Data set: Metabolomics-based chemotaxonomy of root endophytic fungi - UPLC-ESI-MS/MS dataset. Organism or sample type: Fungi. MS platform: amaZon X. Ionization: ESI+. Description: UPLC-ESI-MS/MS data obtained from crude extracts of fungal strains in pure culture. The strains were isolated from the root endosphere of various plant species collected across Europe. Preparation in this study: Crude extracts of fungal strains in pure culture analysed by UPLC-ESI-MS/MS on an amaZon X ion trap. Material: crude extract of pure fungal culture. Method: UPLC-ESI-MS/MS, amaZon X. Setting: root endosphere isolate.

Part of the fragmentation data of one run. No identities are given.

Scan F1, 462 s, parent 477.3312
**over 50%** 459.203
**15 to 50%** 460.215
**4 to 15%** 458.183, 441.228, 423.235, 413.313, 349.119, 331.182, 329.164, 313.182, 139.151
**up to 4%** 461.124, 458.536, 457.294, 447.238, 442.261, 439.339, 417.238, 397.323, 285.126, 267.174, 257.111

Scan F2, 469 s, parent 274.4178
**over 50%** 256.227
**15 to 50%** 106.127
**4 to 15%** 257.206, 254.230, 157.959, 144.032
**up to 4%** 255.216, 252.055, 238.897, 212.123, 184.944, 134.115

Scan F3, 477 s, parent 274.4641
**over 50%** 256.230
**15 to 50%** 255.186, 144.075
**4 to 15%** 264.991, 259.180, 257.088, 256.776, 254.179, 250.767, 229.030, 213.147, 212.221, 171.085, 163.148, 145.109, 106.126
**up to 4%** 271.334, 203.013, 202.053, 173.053, 171.870

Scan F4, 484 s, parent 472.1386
**over 50%** 454.175, 344.099
**15 to 50%** 455.173, 453.152, 452.132, 450.048, 449.679, 449.201, 448.817, 448.488, 437.232, 436.174, 419.237, 415.017, 409.219, 326.162
**4 to 15%** 449.414, 428.028, 426.960, 426.034, 424.243, 290.017

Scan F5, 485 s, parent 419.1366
**over 50%** 383.263, 365.275, 347.306
**15 to 50%** 401.151, 361.048
**4 to 15%** 402.170, 400.250, 399.212, 384.461, 384.052, 383.673, 382.054, 362.057, 361.272, 345.040, 329.219, 329.006, 320.984, 318.962, 317.313, 271.169, 259.088

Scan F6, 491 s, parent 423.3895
**over 50%** 295.035, 241.082, 222.954
**15 to 50%** 405.102, 403.933, 403.060, 394.087, 380.237, 378.198, 370.066, 369.357, 369.061, 356.803, 351.157, 350.901, 344.741, 336.305, 296.101, 295.192, 277.116, 242.835, 224.084

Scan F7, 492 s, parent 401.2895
**over 50%** 201.036
**15 to 50%** 329.098, 311.085
**4 to 15%** 385.123, 383.129, 365.113, 356.033, 255.143, 202.115, 183.031, 129.054
**up to 4%** 390.745, 384.057, 379.974, 357.086, 346.987, 330.104, 312.027, 295.157, 293.021, 267.114, 184.096

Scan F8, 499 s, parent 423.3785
**over 50%** 406.263, 405.167, 404.224
**15 to 50%** 413.054, 407.197, 406.773, 403.889, 403.346, 401.963, 400.378, 395.400, 395.030, 393.714, 391.252, 387.197, 377.837, 375.925, 365.111, 351.170, 334.338, 295.065, 287.023

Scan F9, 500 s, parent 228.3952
**over 50%** 209.020, 205.773, 186.937
**15 to 50%** 191.168, 190.114, 184.990, 126.116, 115.088
**4 to 15%** 196.021, 100.113

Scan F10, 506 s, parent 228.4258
**over 50%** 209.211, 191.125
**15 to 50%** 208.084, 192.147, 121.104

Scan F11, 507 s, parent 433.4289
**over 50%** 397.292, 379.311, 361.344
**15 to 50%** 398.301, 380.312
**4 to 15%** 415.330, 397.738, 362.325, 343.340
**up to 4%** 415.751, 405.970, 231.120

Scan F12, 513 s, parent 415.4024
**over 50%** 119.110
**15 to 50%** 397.154, 295.071, 133.090
**4 to 15%** 279.095, 277.068, 259.007, 247.023, 127.035, 120.134
**up to 4%** 398.172, 360.062, 296.090, 251.156, 151.083, 145.020, 117.054

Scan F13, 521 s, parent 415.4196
**over 50%** 119.088
**15 to 50%** 397.120, 295.060, 277.039, 133.058
**4 to 15%** 398.171, 396.279, 395.237, 360.078, 296.061, 279.123, 247.007, 150.996, 127.076, 120.087, 117.100
**up to 4%** 337.058, 270.032, 259.129, 257.100, 115.157

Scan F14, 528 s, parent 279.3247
**over 50%** 261.159, 127.125
**15 to 50%** 262.254, 243.217, 233.165, 153.124, 135.134, 121.122, 119.110, 109.097, 107.126
**4 to 15%** 251.294, 237.918, 203.139, 179.134, 177.167, 175.137, 163.098, 161.087, 151.008, 149.142, 123.097

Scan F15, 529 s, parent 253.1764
**over 50%** 192.063, 178.100
**15 to 50%** 209.020, 206.135, 197.043, 164.069, 116.075, 107.093
**4 to 15%** 243.199, 235.255, 233.188, 232.084, 220.928, 207.100, 197.897, 193.094, 191.775, 189.053, 177.177, 139.928, 135.053, 118.144

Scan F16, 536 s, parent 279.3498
**over 50%** 276.873, 276.100, 261.006, 257.993, 223.122
**15 to 50%** 260.178, 259.763, 258.898, 251.804, 248.897, 243.027, 234.944, 221.071, 219.125, 179.016, 167.207, 167.024, 153.168, 146.959, 132.897, 127.032, 107.121

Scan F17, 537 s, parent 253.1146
**over 50%** 206.085, 192.074
**15 to 50%** 178.081, 164.080
**4 to 15%** 246.147, 235.015, 233.857, 233.155, 211.087, 209.989, 207.160, 206.263, 193.156, 179.028, 177.115, 160.054, 133.115, 117.053, 116.095
**up to 4%** 227.856, 224.103, 215.116

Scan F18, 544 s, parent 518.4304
**over 50%** 500.267, 184.046
**15 to 50%** 501.285, 499.184, 482.342
**4 to 15%** 502.322, 502.125, 498.702, 483.305, 472.906, 472.187, 471.981, 471.101, 395.251, 394.227, 363.147, 184.977
**up to 4%** 509.594, 477.441, 474.143, 473.145, 439.198

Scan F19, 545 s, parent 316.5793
**over 50%** 271.150, 216.937
**15 to 50%** 298.350, 297.180, 289.055, 286.929, 272.256, 244.267, 240.022, 235.867, 218.010, 214.991, 109.145, 106.133
**4 to 15%** 256.775, 255.147, 243.092, 235.137, 234.165, 230.991, 187.991, 120.056

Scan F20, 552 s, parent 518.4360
**over 50%** 500.272
**15 to 50%** 501.248, 184.077
**4 to 15%** 502.234, 499.168, 471.102, 458.221
**up to 4%** 501.493, 496.262, 489.151, 482.423, 474.147, 472.998, 472.177, 462.944, 460.210, 457.221, 419.084, 397.221, 357.198, 351.781, 185.048

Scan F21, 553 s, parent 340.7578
**over 50%** 155.133
**15 to 50%** 322.050, 200.142
**4 to 15%** 337.804, 331.826, 330.123, 321.021, 318.178, 313.904, 299.828, 296.252, 295.841, 294.806, 293.866, 263.825, 263.250, 249.826, 187.232, 184.179, 173.022, 156.085, 141.022

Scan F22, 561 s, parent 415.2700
**over 50%** 360.111, 119.099
**15 to 50%** 397.105, 396.194, 395.269, 294.987, 270.054
**4 to 15%** 398.114, 392.897, 387.192, 370.078, 361.078, 352.020, 316.110, 279.075, 277.189, 271.203, 247.009, 213.163, 133.041, 127.059, 120.034

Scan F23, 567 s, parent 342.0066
**over 50%** 186.220, 155.123
**4 to 15%** 329.993, 325.848, 324.192, 323.339, 320.287, 317.786, 313.259, 308.928, 299.829, 298.162, 296.179, 295.947, 293.921, 278.272, 256.709, 220.941, 200.201, 184.225, 173.093, 156.114

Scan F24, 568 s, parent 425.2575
**over 50%** 407.146
**15 to 50%** 408.114, 389.160
**4 to 15%** 410.144, 409.251, 408.347, 406.154, 405.333, 403.695, 397.225, 390.168, 384.038, 383.167, 380.212, 379.094, 365.105, 334.058, 327.203, 310.022, 295.192, 282.236
**up to 4%** 423.709

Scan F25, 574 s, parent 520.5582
**over 50%** 502.266, 184.064
**15 to 50%** 503.306
**4 to 15%** 185.091

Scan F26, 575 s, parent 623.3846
**over 50%** 569.182, 551.130, 423.159
**15 to 50%** 552.167, 496.254, 495.177, 477.227, 441.132, 424.096, 369.119
**4 to 15%** 603.612, 586.179, 577.142, 570.112, 569.359, 478.210, 424.357, 405.071, 370.099, 351.093, 295.165
**up to 4%** 553.432

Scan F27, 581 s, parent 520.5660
**over 50%** 502.309, 184.073
**15 to 50%** 503.281
**4 to 15%** 504.360
**up to 4%** 504.119, 185.108

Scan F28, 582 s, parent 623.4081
**over 50%** 604.195, 569.130, 551.149, 495.282, 456.410, 423.177
**15 to 50%** 621.278, 606.219, 605.471, 589.137, 587.259, 576.292, 576.062, 552.127, 477.216, 457.311, 424.242, 369.151, 295.078
**4 to 15%** 599.793, 581.387, 478.250

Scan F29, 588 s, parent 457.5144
**over 50%** 439.264, 421.296, 263.106
**15 to 50%** 440.298, 422.288, 217.103, 175.144
**4 to 15%** 403.308, 393.222, 375.212, 365.215, 329.163, 317.177, 264.112, 247.132, 245.195, 199.130, 193.107, 187.178, 177.159, 173.111, 159.164

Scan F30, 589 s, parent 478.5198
**over 50%** 460.285, 337.325
**15 to 50%** 461.206, 339.264, 338.279
**4 to 15%** 462.146, 459.887, 459.302, 459.054, 451.692, 444.209, 443.153, 441.126, 435.985, 434.120, 433.216, 431.039, 418.019, 417.190, 392.266, 323.262, 293.089
